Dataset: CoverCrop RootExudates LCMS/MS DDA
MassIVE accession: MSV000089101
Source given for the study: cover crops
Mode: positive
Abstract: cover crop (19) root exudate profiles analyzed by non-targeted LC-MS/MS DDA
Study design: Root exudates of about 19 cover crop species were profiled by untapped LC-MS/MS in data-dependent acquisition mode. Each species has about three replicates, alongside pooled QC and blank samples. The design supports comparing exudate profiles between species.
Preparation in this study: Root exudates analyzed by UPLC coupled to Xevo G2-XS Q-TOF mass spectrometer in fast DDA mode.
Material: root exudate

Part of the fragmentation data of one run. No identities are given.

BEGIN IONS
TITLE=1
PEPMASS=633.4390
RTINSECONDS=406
214.088 49
262.192 47
265.121 75
287.172 53
333.193 43
344.241 57
359.152 46
360.224 47
371.702 63
373.125 44
410.285 47
421.102 68
422.118 51
451.062 61
461.162 69
475.049 47
512.277 58
516.673 54
521.445 50
548.335 63
551.331 100
593.285 53
602.846 49
606.311 75
612.207 68
615.385 53
615.465 67
616.442 57
END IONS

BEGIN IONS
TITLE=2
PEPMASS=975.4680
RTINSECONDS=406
159.025 1
177.060 1
367.183 1
423.180 1
423.216 1
472.344 1
477.335 1
487.794 1
500.792 1
521.093 1
521.117 1
633.287 1
648.253 1
653.356 9
653.381 6
654.369 8
659.232 1
707.581 1
727.289 1
821.268 1
832.231 1
875.558 1
945.818 1
950.454 1
957.170 1
959.481 1
966.517 1
975.458 100
END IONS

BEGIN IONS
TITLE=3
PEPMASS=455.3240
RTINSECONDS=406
95.053 54
123.122 46
133.100 64
135.119 82
137.025 45
145.108 55
156.066 42
164.126 70
165.139 54
177.163 49
201.166 41
209.127 48
215.049 51
215.181 50
239.191 77
253.060 41
268.208 100
276.137 46
303.234 58
322.223 76
328.255 67
366.175 46
368.128 85
382.383 47
395.301 48
405.213 48
426.342 42
437.351 48
END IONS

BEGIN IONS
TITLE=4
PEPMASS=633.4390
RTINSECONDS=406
95.016 26
128.051 18
135.080 18
184.080 23
229.040 20
257.198 21
287.161 18
287.181 100
300.209 23
369.189 19
369.234 21
399.269 27
401.231 45
421.108 41
425.670 23
455.205 31
464.558 19
489.325 22
493.024 21
506.885 64
516.177 19
534.286 19
545.231 19
561.277 20
589.273 24
597.121 38
625.837 35
626.305 21
END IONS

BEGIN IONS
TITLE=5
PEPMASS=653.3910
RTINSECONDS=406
153.122 37
196.179 45
199.037 100
199.167 38
215.146 45
227.031 38
265.099 42
286.212 38
309.092 55
371.209 45
389.236 52
474.306 53
477.346 45
481.294 75
487.764 41
495.056 59
527.103 56
545.904 45
572.671 59
576.170 79
610.325 73
613.005 45
616.298 55
618.107 56
624.342 41
636.270 52
636.358 38
645.284 59
END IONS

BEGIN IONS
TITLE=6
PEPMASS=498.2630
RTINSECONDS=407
123.014 28
183.146 18
198.159 17
203.149 19
205.097 19
207.064 25
210.146 34
238.133 15
255.119 20
278.221 13
284.226 30
296.265 18
297.249 38
298.262 18
301.249 32
333.216 30
335.313 33
342.168 14
351.211 23
370.348 16
393.278 15
399.208 20
480.216 17
480.279 68
480.351 15
480.377 25
481.316 18
498.257 100
END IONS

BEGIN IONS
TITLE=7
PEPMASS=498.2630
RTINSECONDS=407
100.111 34
149.026 66
166.132 36
198.144 44
198.150 100
207.073 54
207.187 45
210.159 39
211.148 35
228.159 86
253.117 48
259.055 52
270.108 34
285.113 46
301.247 32
353.253 43
353.317 86
372.032 33
381.050 48
381.279 45
392.306 87
393.274 96
411.303 35
440.100 37
440.400 62
443.161 45
448.995 36
480.389 41
END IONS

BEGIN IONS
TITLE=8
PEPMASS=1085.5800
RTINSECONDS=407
145.043 19
145.049 41
177.119 34
217.196 32
297.264 23
307.106 15
339.092 19
405.348 24
423.357 50
423.372 66
424.362 80
442.388 39
567.392 40
567.413 46
581.393 40
617.395 46
617.414 27
719.244 19
743.446 36
744.435 35
747.478 36
761.443 100
762.459 55
856.717 50
923.482 16
1035.390 18
1036.881 26
1080.232 18
END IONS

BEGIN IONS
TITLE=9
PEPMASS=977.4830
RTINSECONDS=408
503.439 1
764.174 1
769.836 1
883.258 1
928.467 1
977.471 100
END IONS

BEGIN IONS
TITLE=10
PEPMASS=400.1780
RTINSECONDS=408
77.036 6
104.059 9
107.049 11
135.082 100
138.129 10
175.044 9
191.044 11
191.110 11
204.035 7
211.182 9
218.095 7
221.094 9
225.082 7
233.122 6
255.132 8
267.149 7
269.067 7
272.141 6
314.146 8
325.106 7
335.672 7
341.217 10
359.155 8
359.184 11
360.189 11
371.249 11
381.099 6
383.237 9
END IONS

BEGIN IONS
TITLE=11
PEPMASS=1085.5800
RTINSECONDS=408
145.047 35
145.054 28
163.068 40
229.205 44
245.199 22
405.359 68
423.358 36
423.374 69
424.359 52
441.370 27
442.371 26
442.391 34
567.415 62
575.511 28
585.422 21
617.392 42
740.194 36
744.439 31
748.502 28
761.458 24
780.477 23
836.778 31
923.518 55
953.519 26
1009.466 22
1052.812 22
1071.196 44
1085.577 100
END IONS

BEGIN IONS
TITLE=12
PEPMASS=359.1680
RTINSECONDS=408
98.095 4
100.112 4
109.108 2
121.086 4
143.093 3
143.099 4
167.040 2
175.004 2
175.075 3
195.040 100
196.040 6
218.037 2
232.098 2
233.174 3
244.093 4
245.084 3
260.098 3
260.193 2
262.114 10
267.134 6
277.120 79
278.112 6
278.124 11
278.190 4
284.227 6
285.082 2
319.194 3
341.064 3
END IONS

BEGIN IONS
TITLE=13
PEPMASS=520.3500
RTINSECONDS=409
149.025 49
166.127 39
169.155 43
188.105 60
209.173 35
239.129 42
247.169 57
257.049 35
271.230 39
279.085 32
300.198 34
322.237 32
364.284 37
384.181 63
386.172 35
386.186 37
392.351 49
433.005 51
433.282 100
435.353 40
438.187 60
442.799 51
449.284 45
460.183 34
481.083 61
484.189 45
498.542 62
503.288 49
END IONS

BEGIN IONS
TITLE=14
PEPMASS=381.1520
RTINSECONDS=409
97.067 26
121.067 17
124.044 19
133.100 16
135.122 20
143.096 31
149.026 45
169.083 15
169.100 19
175.120 16
183.032 19
196.208 29
211.100 18
226.170 16
247.214 15
251.085 19
253.065 16
281.088 15
283.250 26
284.091 92
299.117 18
320.240 27
334.242 23
335.156 16
335.220 100
363.181 15
364.156 15
367.137 21
END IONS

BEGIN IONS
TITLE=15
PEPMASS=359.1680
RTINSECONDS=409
94.076 3
122.029 3
125.027 3
143.088 5
150.063 3
167.047 4
183.091 3
195.042 100
196.048 17
201.130 6
202.034 3
203.089 4
207.111 3
222.040 3
227.151 3
230.182 3
233.134 3
243.078 3
252.265 3
260.104 10
277.122 57
278.122 15
284.223 3
310.126 10
313.208 4
341.183 4
341.203 3
359.169 7
END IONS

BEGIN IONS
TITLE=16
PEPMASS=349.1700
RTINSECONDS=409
91.058 30
103.061 83
109.106 47
190.055 55
191.081 32
196.179 34
202.084 45
207.121 75
209.025 32
222.152 52
231.130 52
237.118 30
240.121 38
244.191 61
245.161 30
259.025 57
263.054 31
263.072 66
275.122 38
291.199 35
309.089 38
313.171 47
313.220 31
314.290 42
331.206 100
332.287 34
332.301 100
332.340 36
END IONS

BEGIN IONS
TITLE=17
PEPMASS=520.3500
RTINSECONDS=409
99.050 45
109.105 39
163.086 82
184.072 55
185.011 42
207.073 66
253.073 50
266.703 86
275.232 41
283.194 55
296.134 43
305.108 66
329.173 51
342.217 47
389.065 59
393.346 58
399.164 50
417.123 40
418.989 61
421.220 43
428.329 41
432.245 100
462.111 41
471.121 62
474.270 51
480.214 60
491.351 40
506.268 64
END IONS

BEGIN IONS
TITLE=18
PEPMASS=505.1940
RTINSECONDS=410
149.022 34
149.033 19
207.066 75
247.107 2
265.109 100
END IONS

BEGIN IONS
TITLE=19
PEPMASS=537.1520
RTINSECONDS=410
208.084 9
213.132 10
238.196 15
244.109 8
252.163 7
254.230 8
265.108 87
265.118 35
267.034 26
272.092 15
305.101 100
306.098 10
306.108 17
310.256 7
346.796 8
352.259 9
361.065 8
371.161 7
374.168 7
420.161 8
421.061 7
449.076 15
463.086 11
491.086 27
492.098 9
502.310 8
508.298 8
520.302 9
END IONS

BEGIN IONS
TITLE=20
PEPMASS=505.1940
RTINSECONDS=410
149.024 51
207.067 83
265.110 100
445.268 3
END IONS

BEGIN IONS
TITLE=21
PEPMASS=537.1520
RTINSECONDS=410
114.094 13
184.143 7
211.067 6
255.218 7
265.114 11
277.239 7
302.228 9
305.103 100
306.104 18
333.193 6
344.121 13
347.133 7
366.223 6
370.091 8
371.106 8
420.161 7
423.115 6
456.261 7
481.065 8
491.090 17
492.099 12
497.221 10
509.249 6
519.178 7
519.309 8
520.287 6
520.313 7
537.155 16
END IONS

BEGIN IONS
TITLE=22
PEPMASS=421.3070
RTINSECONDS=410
95.086 63
96.089 55
133.100 55
135.120 43
147.120 55
175.149 75
189.160 43
189.170 45
199.149 76
203.183 81
203.197 58
217.193 44
226.094 55
227.178 55
229.192 44
241.191 43
253.197 58
265.248 46
274.138 62
278.207 43
285.236 100
310.238 46
339.140 49
360.243 59
361.165 45
380.324 58
392.338 99
404.345 60
END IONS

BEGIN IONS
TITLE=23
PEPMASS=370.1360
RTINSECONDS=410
67.057 5
70.063 5
95.053 3
107.049 17
114.056 93
115.054 10
123.129 5
135.081 100
136.082 13
138.052 4
142.068 4
148.069 4
166.122 4
190.092 6
196.085 6
196.094 5
197.119 6
206.138 6
211.121 4
220.102 3
229.093 3
235.083 6
246.850 5
260.095 4
272.124 3
273.098 3
290.218 9
324.162 4
END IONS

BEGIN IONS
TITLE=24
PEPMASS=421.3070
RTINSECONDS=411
101.070 74
105.070 35
109.108 45
111.081 46
127.119 36
133.105 52
147.114 35
149.019 34
157.103 43
163.151 36
175.158 51
185.129 36
187.152 34
189.162 43
194.118 33
201.165 39
215.176 100
215.190 34
218.097 52
225.180 34
233.085 41
239.173 41
283.212 36
308.253 36
340.068 59
403.338 44
404.331 42
421.306 59
END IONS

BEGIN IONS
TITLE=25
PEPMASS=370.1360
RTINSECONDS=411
71.089 10
86.072 7
105.069 5
107.042 7
114.055 82
114.064 31
115.055 5
123.079 6
133.105 18
135.082 100
143.084 10
143.094 5
144.071 6
150.073 5
155.092 8
173.136 6
179.107 7
183.046 5
189.018 5
211.143 6
257.012 6
280.232 6
283.158 6
291.178 5
320.180 5
329.134 14
342.134 6
352.232 6
END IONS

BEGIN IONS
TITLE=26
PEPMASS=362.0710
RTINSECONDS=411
107.083 29
111.058 25
114.092 100
121.047 48
121.099 43
146.059 32
149.026 41
151.041 35
161.096 32
166.123 52
170.161 43
173.106 33
173.131 37
196.171 25
207.072 96
219.126 29
231.127 26
244.136 52
279.214 25
280.026 61
281.081 25
281.120 29
286.102 26
302.181 62
303.219 25
326.183 82
328.140 46
333.176 39
END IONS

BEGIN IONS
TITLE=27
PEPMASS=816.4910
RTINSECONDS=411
87.045 9
89.057 6
89.065 8
121.068 21
133.089 30
165.091 10
209.119 9
235.140 5
341.190 6
411.162 5
449.723 6
489.689 11
516.138 5
589.336 10
592.095 6
602.682 6
632.342 7
661.248 10
692.684 6
710.866 6
741.251 11
758.443 6
780.437 8
794.887 5
799.470 19
800.473 6
801.492 7
816.502 100
END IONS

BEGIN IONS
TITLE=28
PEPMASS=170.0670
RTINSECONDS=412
65.038 5
65.045 5
66.045 3
88.982 3
92.049 13
93.058 100
94.060 4
127.056 3
127.063 7
128.058 8
128.066 6
141.069 8
142.083 9
143.078 4
144.077 2
144.089 7
151.057 2
152.056 5
152.068 7
153.068 3
154.075 7
154.082 7
155.084 6
155.091 6
168.082 12
END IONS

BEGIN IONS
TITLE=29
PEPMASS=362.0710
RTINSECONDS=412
89.034 58
111.091 48
114.097 53
115.063 47
139.083 42
141.027 48
145.103 84
159.119 74
179.109 86
181.030 42
191.159 58
192.145 52
213.198 77
223.097 50
231.161 63
232.043 53
237.130 50
263.146 74
279.213 45
280.199 77
280.990 47
281.173 56
290.102 55
321.171 89
326.279 50
345.137 63
345.205 68
346.204 100
END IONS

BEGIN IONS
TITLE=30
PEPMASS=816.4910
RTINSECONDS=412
133.087 50
177.112 10
209.117 11
213.205 17
248.261 7
328.321 7
399.257 11
430.179 8
447.103 8
454.841 9
457.751 7
473.241 7
552.423 23
607.299 8
663.332 7
675.201 8
681.859 7
711.939 16
713.880 15
767.920 10
771.373 7
772.423 7
775.361 14
785.262 8
799.401 11
799.482 21
800.469 11
816.493 100
END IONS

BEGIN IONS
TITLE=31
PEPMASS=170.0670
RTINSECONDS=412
65.042 6
88.984 2
92.046 6
92.055 18
93.058 100
94.057 5
94.068 2
115.057 5
126.049 5
128.065 6
129.008 2
140.044 2
141.069 8
142.084 2
143.085 2
152.065 7
153.064 2
154.090 2
155.076 2
168.077 7
168.088 5
END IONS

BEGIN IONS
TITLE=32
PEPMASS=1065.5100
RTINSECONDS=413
110.105 39
127.006 39
361.064 30
361.085 100
576.222 42
635.163 50
635.416 34
658.251 35
661.698 67
756.104 66
795.344 30
837.276 57
850.743 74
873.515 39
908.307 36
936.443 42
939.193 36
976.873 54
989.848 36
1004.876 31
1016.854 36
1020.510 36
1028.070 35
1031.562 31
1044.367 59
1052.850 39
1055.990 74
1057.547 35
END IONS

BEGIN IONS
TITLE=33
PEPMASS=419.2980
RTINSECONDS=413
81.076 55
93.071 47
95.093 40
114.096 63
119.083 48
119.090 71
121.096 45
133.099 42
138.133 47
149.021 42
149.132 47
157.102 49
159.123 100
161.137 60
162.063 89
173.100 37
173.133 56
211.151 80
212.158 57
220.198 74
228.167 40
273.188 41
298.062 43
307.243 58
317.174 51
335.112 72
338.126 45
402.270 93
END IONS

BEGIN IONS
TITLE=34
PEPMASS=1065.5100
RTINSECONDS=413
161.065 42
424.176 65
434.183 37
581.130 35
632.695 100
640.416 37
653.109 50
696.728 48
697.569 38
699.221 35
713.852 35
725.294 55
726.131 40
812.266 40
841.811 35
850.819 48
851.458 40
925.435 47
939.542 43
952.473 50
965.076 93
968.138 43
985.864 38
1011.797 43
1048.782 40
1053.070 45
1060.784 35
1061.436 42
END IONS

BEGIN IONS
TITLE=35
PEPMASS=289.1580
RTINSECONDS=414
79.057 5
107.050 4
107.083 6
128.058 6
129.072 5
136.074 5
141.067 9
141.075 10
147.086 6
153.069 7
155.085 10
164.111 4
169.107 4
171.076 64
171.084 100
172.040 4
172.080 6
183.120 20
184.079 6
190.012 7
190.059 7
192.054 5
211.115 27
224.100 5
229.121 15
239.107 6
240.118 5
274.169 5
END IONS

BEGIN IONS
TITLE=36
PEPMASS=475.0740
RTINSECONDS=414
114.093 37
135.084 10
149.022 15
171.008 18
185.054 12
191.196 20
196.175 11
209.168 15
229.039 17
229.049 43
251.030 46
265.114 26
269.040 24
270.045 9
277.048 10
344.144 16
349.128 11
359.011 24
360.021 19
371.118 10
373.067 28
398.221 11
417.060 100
418.110 10
439.215 10
447.143 13
458.251 17
466.405 13
END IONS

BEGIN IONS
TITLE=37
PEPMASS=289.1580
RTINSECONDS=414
69.036 5
81.074 5
84.041 3
96.084 8
98.100 6
105.078 4
108.018 4
128.064 14
128.964 5
131.050 7
136.074 4
143.086 10
144.089 7
147.078 5
155.086 9
171.081 100
172.087 13
178.078 5
186.126 3
198.144 4
203.060 9
208.131 5
211.114 9
219.135 4
229.116 6
230.035 4
246.146 10
249.124 5
END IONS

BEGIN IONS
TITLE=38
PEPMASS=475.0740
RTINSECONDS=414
120.079 9
143.133 12
149.033 20
156.136 11
166.125 12
184.175 11
189.051 9
196.179 20
229.048 30
248.192 9
251.026 15
257.112 9
265.111 38
269.039 13
269.051 10
291.060 9
296.240 9
335.101 11
353.118 11
359.024 18
359.139 11
360.016 11
362.139 9
384.306 10
417.057 100
429.127 9
447.154 14
458.315 9
END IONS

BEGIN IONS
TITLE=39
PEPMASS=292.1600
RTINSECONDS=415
85.095 26
91.056 43
93.072 44
105.068 47
105.074 31
107.055 35
108.054 27
113.057 26
122.097 27
123.086 100
126.086 28
131.090 35
136.067 44
136.086 28
140.010 25
146.102 25
149.094 30
164.991 39
178.968 25
180.141 28
201.066 46
205.075 30
209.014 29
212.014 43
215.061 29
222.127 36
222.182 28
276.090 28
END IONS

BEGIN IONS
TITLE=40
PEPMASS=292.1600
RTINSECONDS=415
91.054 96
95.089 51
107.045 56
107.052 71
111.087 46
119.086 47
122.062 70
132.047 68
133.066 81
137.053 61
141.140 56
149.094 68
154.082 42
165.092 70
166.102 100
172.113 63
176.073 41
179.160 44
209.126 41
210.121 75
210.995 61
212.038 44
221.092 54
224.243 46
232.087 41
237.168 64
259.119 66
292.163 56
END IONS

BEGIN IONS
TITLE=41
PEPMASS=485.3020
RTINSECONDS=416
149.028 3
175.153 3
189.171 2
203.030 2
207.065 2
215.147 3
239.183 2
355.241 3
377.350 2
379.209 2
395.302 3
403.302 2
421.310 21
421.326 9
423.297 2
423.318 2
424.294 2
424.311 2
439.287 2
439.319 34
440.230 3
440.338 4
445.225 2
449.303 6
450.320 4
467.318 100
468.279 2
468.319 30
END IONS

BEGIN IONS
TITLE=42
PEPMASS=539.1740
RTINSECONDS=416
157.104 12
207.066 100
212.015 48
219.033 15
236.057 12
240.040 47
256.079 20
265.116 54
268.067 74
268.088 21
283.089 20
296.101 31
296.118 18
299.118 13
301.102 13
322.118 13
324.128 11
325.075 11
343.102 14
409.070 12
414.337 12
441.219 14
453.159 13
469.101 19
493.266 19
498.729 16
522.311 12
531.778 12
END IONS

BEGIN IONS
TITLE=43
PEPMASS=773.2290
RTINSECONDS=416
187.159 6
340.081 3
341.199 4
353.013 5
411.035 12
411.047 8
469.083 89
470.085 23
471.080 4
487.092 6
510.115 3
513.176 3
594.069 3
631.572 3
639.143 38
640.132 8
640.155 6
657.153 4
681.122 3
696.792 3
703.827 4
711.242 5
713.239 3
715.194 5
716.204 3
737.247 5
755.226 7
773.233 100
END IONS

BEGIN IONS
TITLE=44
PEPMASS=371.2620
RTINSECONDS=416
72.048 19
96.093 19
114.101 17
126.094 21
142.159 25
142.166 27
143.170 31
149.025 100
150.066 19
152.144 25
180.137 33
185.162 19
185.169 20
197.182 16
209.157 36
210.176 40
211.178 35
211.190 28
214.163 21
239.075 17
253.196 22
279.165 16
290.209 48
290.223 46
297.040 25
297.054 26
353.285 17
354.330 19
END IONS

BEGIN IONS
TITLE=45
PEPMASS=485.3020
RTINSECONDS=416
123.126 7
151.118 6
157.052 6
183.113 5
187.149 5
215.149 11
233.161 5
245.148 5
261.150 5
295.036 9
367.801 5
409.903 5
421.315 46
422.303 6
422.316 17
423.287 16
424.303 11
431.299 6
439.327 48
440.318 7
440.343 5
449.310 9
467.310 93
467.328 100
468.320 47
468.338 16
478.283 5
485.295 22
END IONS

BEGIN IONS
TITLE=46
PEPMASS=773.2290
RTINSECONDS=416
141.018 8
181.128 7
204.065 5
265.116 4
343.114 4
343.182 7
350.132 6
411.044 19
469.079 100
470.080 9
518.263 4
559.775 4
582.342 6
602.880 4
613.603 6
618.756 6
636.176 4
639.124 31
639.148 24
640.159 6
645.513 7
657.175 5
711.243 8
724.011 9
741.926 8
757.408 5
766.046 4
773.240 96
END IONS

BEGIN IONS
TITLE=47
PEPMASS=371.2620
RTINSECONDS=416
98.062 24
118.073 18
145.061 26
149.024 100
152.145 36
180.145 54
192.150 20
194.190 16
207.070 31
209.163 20
211.184 24
220.133 25
237.223 14
252.153 17
252.172 18
253.186 28
253.196 14
256.163 13
261.140 27
269.122 13
272.134 27
275.196 19
292.262 14
292.272 15
297.040 27
300.065 14
354.224 24
358.159 17
END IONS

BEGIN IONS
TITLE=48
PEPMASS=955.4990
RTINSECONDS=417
139.116 3
141.017 4
159.028 4
203.185 3
287.100 3
305.087 2
317.053 5
335.066 2
353.074 6
421.333 9
421.347 36
422.351 12
423.355 3
435.331 4
439.358 100
440.363 19
453.345 14
454.350 3
471.345 10
472.353 4
597.384 10
611.361 5
611.392 5
629.373 4
630.378 3
809.431 7
809.459 13
810.448 3
END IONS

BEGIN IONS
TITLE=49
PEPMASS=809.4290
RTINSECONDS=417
141.022 8
177.047 14
207.066 7
207.086 7
219.059 9
245.198 5
285.216 9
317.054 11
379.146 6
379.172 9
403.337 7
421.336 10
421.355 54
422.347 6
439.359 100
440.359 19
440.382 7
441.367 6
453.337 16
486.165 8
573.710 6
597.383 6
626.630 5
706.958 7
765.227 6
767.221 6
792.491 5
809.432 9
END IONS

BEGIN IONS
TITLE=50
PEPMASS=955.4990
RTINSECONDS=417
141.021 6
177.040 8
205.164 10
267.222 5
317.055 10
335.058 11
353.072 12
364.314 5
421.345 33
421.363 11
422.354 18
423.368 19
424.373 7
439.359 100
440.366 54
453.343 10
471.343 5
597.369 5
597.384 14
598.382 12
615.381 7
615.405 6
617.412 6
633.405 7
647.374 8
774.401 5
809.422 15
810.432 16
END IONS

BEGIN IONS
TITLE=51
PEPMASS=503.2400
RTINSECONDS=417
100.115 43
111.082 29
125.024 55
181.091 47
207.141 34
211.099 53
249.114 100
296.086 32
311.149 33
313.155 34
329.188 36
337.191 44
342.158 35
344.236 30
345.143 48
349.070 78
363.145 48
367.662 36
377.207 34
385.096 47
403.114 78
404.099 76
419.063 31
421.099 49
422.171 34
422.226 33
443.261 33
485.213 45
END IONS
